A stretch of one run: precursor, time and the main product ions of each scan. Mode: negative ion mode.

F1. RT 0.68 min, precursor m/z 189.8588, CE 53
major, >25%: m/z 61.9884 143.8666
minor, <25%: m/z 63.0633 91.9895 91.9948 93.9367 161.8764

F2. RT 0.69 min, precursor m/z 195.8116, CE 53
major, >25%: m/z 160.8436 195.8127
minor, <25%: m/z 55.6824 65.5940 75.5192 85.9925

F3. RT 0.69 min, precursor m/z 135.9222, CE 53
major, >25%: m/z 61.9882
minor, <25%: m/z 74.0400 91.9921 125.0561 130.8643

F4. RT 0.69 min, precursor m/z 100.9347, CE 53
major, >25%: m/z 55.7227 72.5458 85.9565

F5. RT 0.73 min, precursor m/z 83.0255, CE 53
major, >25%: m/z 83.0256
minor, <25%: m/z 51.1136 56.5114 58.4887 67.0086

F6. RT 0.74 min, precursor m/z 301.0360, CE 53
major, >25%: m/z 62.9708 76.9704 78.9660 96.9772 108.9939 130.9822 134.9934 150.9881 209.0097 229.0155 301.0354
minor, <25%: m/z 71.0140 80.9817 91.9930 94.9815 98.9729 106.9981 132.9779 136.9885 141.0032 162.9550 299.1665

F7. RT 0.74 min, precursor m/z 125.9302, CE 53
major, >25%: m/z 65.9987 68.4573 85.2747 91.9928 94.6106 125.9306

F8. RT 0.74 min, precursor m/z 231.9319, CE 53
major, >25%: m/z 60.0802 61.9883 72.0380 99.9270 131.8742

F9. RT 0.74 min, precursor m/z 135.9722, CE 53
major, >25%: m/z 61.9883 65.0145 135.9719
minor, <25%: m/z 52.9317 66.9729 69.9073 91.9938

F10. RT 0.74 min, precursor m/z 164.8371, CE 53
major, >25%: m/z 54.0495 65.0584 83.9806 91.9913 164.8380

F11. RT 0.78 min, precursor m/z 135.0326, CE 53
major, >25%: m/z 91.9927 92.0263 99.9269 135.0324
minor, <25%: m/z 65.0146 108.8807

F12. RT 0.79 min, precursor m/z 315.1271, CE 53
major, >25%: m/z 79.9577 95.9532 96.9611
minor, <25%: m/z 80.9657 91.9918 148.0544 205.1247 220.1476 315.1278

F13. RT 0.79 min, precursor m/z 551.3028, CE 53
major, >25%: m/z 96.9611
minor, <25%: m/z 79.9577 91.9887 91.9938 551.3016

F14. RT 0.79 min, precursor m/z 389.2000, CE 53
major, >25%: m/z 79.9579 91.9933 96.9613
minor, <25%: m/z 91.0853 95.9531 102.1305 199.8504 255.7533

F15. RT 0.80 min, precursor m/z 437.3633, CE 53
major, >25%: m/z 79.9575 81.0358 91.9920 189.1836 255.0958 437.3646

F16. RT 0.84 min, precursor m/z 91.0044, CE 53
major, >25%: m/z 54.8253 59.9581 64.4763 66.2472 81.6536

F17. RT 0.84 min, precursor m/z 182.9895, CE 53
major, >25%: m/z 68.9959 112.9871

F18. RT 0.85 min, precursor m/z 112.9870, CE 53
major, >25%: m/z 68.9958

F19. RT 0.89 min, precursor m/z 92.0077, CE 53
major, >25%: m/z 75.2231 86.7056

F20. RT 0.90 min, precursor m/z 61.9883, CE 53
major, >25%: m/z 61.9884

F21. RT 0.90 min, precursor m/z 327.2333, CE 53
major, >25%: m/z 59.0138 283.2427 327.2328
minor, <25%: m/z 81.9537 91.9907 119.0517 185.0089

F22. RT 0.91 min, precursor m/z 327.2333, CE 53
major, >25%: m/z 91.9895 175.8869 241.1765 275.7522
minor, <25%: m/z 59.9317 62.9172

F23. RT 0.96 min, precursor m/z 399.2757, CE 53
major, >25%: m/z 61.4839 74.0255 79.9577 91.9909 96.8380 102.7955 113.6486 122.5592 188.3692

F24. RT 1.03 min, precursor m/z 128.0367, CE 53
major, >25%: m/z 128.0365
minor, <25%: m/z 70.1324 76.5738 91.9903

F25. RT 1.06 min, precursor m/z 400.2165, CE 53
major, >25%: m/z 79.9579 91.9896 124.0089
minor, <25%: m/z 112.0963 116.9432 250.8205 254.1328 354.3093

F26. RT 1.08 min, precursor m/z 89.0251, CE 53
major, >25%: m/z 89.0252
minor, <25%: m/z 50.2406 51.3156 54.1568 61.9783 63.2700 68.8464 72.6010 73.7246

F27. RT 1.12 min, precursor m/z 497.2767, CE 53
major, >25%: m/z 79.9577 91.9891 497.2773
minor, <25%: m/z 52.9622 80.9657 105.9386 106.9821 147.9042 280.3292 315.1026 451.8418 463.8645

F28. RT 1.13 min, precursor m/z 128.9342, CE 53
major, >25%: m/z 84.9435 91.9916
minor, <25%: m/z 51.0007 62.9936 69.0446 84.9384 95.0663

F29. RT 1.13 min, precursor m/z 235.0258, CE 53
major, >25%: m/z 51.4218 61.3818 69.4064 73.6075 79.0689 91.9886 207.3198 220.5473

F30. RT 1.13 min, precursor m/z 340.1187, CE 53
major, >25%: m/z 61.9883
minor, <25%: m/z 227.7307 268.9905

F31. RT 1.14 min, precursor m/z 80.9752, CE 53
major, >25%: m/z 56.7617 57.5135 57.9569 61.3401 64.7364 64.9509 65.7052 67.3591

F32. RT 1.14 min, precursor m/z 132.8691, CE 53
major, >25%: m/z 132.8694
minor, <25%: m/z 68.1021 76.0903 127.0402

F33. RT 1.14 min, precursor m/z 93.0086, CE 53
major, >25%: m/z 50.2924 59.4817 60.0051 65.3925 78.8550 83.5746 83.5792 84.3306

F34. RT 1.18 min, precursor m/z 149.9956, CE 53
major, >25%: m/z 51.9286 68.9992 76.0794 88.0411

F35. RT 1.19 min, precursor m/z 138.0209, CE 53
major, >25%: m/z 52.8297 68.0481 74.1433 95.2228 108.0233 117.4410 138.0217

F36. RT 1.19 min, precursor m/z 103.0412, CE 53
major, >25%: m/z 59.0137 61.9883 91.9890 91.9944
minor, <25%: m/z 54.0367 59.8907 103.0414

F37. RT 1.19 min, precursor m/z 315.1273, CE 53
major, >25%: m/z 79.9577 95.9532 96.9612
minor, <25%: m/z 91.9917 200.8790 205.1251 315.1286

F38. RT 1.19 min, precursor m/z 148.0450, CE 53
major, >25%: m/z 57.9756 79.0682 94.8723 117.1186

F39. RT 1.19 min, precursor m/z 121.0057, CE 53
major, >25%: m/z 65.9986 92.0277 108.0233

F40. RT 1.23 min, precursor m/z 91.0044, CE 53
major, >25%: m/z 55.7368 57.9552 65.1932 74.1494 74.7115 76.0620 78.0275

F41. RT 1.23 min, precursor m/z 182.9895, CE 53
major, >25%: m/z 68.9958 112.9871

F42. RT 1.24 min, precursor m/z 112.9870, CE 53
major, >25%: m/z 68.9958
minor, <25%: m/z 112.9868

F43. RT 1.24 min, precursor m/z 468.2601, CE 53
major, >25%: m/z 61.9883

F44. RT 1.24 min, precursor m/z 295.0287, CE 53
major, >25%: m/z 91.9912 150.9908 152.9701
minor, <25%: m/z 86.1100 101.0807 145.0765

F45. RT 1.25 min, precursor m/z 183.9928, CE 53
major, >25%: m/z 68.9958 69.9992
minor, <25%: m/z 91.9892 112.9870 113.9904

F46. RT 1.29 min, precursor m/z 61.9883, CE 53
major, >25%: m/z 61.9884

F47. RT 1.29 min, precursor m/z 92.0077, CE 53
major, >25%: m/z 59.5410 68.2439 70.7532 72.2784 73.9527 81.6054

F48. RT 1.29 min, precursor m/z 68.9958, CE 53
major, >25%: m/z 55.7694 61.9910

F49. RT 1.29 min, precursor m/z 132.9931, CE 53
major, >25%: m/z 68.9959
minor, <25%: m/z 91.9922 112.9869

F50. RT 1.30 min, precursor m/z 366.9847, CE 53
major, >25%: m/z 68.9960 112.9872
minor, <25%: m/z 91.9880 91.9940 182.9900

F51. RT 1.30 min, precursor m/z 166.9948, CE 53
major, >25%: m/z 68.9959
minor, <25%: m/z 91.9895 113.1276 118.0567 121.9581

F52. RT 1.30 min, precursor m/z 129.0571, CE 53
major, >25%: m/z 65.9805 69.0349 83.0947 84.9438 91.9880 91.9939 102.0367 129.0577

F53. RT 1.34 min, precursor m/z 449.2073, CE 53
major, >25%: m/z 61.9885 91.9874 91.9924

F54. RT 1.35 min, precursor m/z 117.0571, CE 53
major, >25%: m/z 71.0505 117.0573

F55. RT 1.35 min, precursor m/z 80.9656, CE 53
major, >25%: m/z 80.9658

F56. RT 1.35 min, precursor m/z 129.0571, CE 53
major, >25%: m/z 85.0664
minor, <25%: m/z 58.7470 69.0346 98.7550 112.4263 122.5389

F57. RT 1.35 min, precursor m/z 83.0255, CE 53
major, >25%: m/z 83.0257
minor, <25%: m/z 68.0017

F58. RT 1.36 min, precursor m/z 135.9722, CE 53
major, >25%: m/z 135.9725
minor, <25%: m/z 79.9579 80.9659 105.9614 132.9396

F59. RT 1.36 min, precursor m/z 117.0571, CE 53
major, >25%: m/z 72.0538
minor, <25%: m/z 78.4721 86.7160 91.5320 91.9895 92.4137 102.2274 113.7095

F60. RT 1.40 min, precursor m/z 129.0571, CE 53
major, >25%: m/z 56.7163 91.9902

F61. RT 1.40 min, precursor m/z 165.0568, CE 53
major, >25%: m/z 65.9989 68.0146 77.0372 91.9897 119.0519

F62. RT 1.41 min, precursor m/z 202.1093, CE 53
major, >25%: m/z 130.0887 202.1100
minor, <25%: m/z 52.6213 86.7302 113.2606 114.3740

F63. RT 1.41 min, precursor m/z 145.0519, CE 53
major, >25%: m/z 87.0099 99.9269 115.9223
minor, <25%: m/z 57.0345 62.9705 83.0513 91.9902 100.9351 127.0419

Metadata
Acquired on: Thermo Q Exactive Orbitrap
Run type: pooled QC
Sample: treatment group: Quality Control; material: Duodenum; sample source: Quality Control; chromatography: HILIC; Merck SeQuant ZIC-HILIC (150 x 2.1 mm, 5 µm)
Title: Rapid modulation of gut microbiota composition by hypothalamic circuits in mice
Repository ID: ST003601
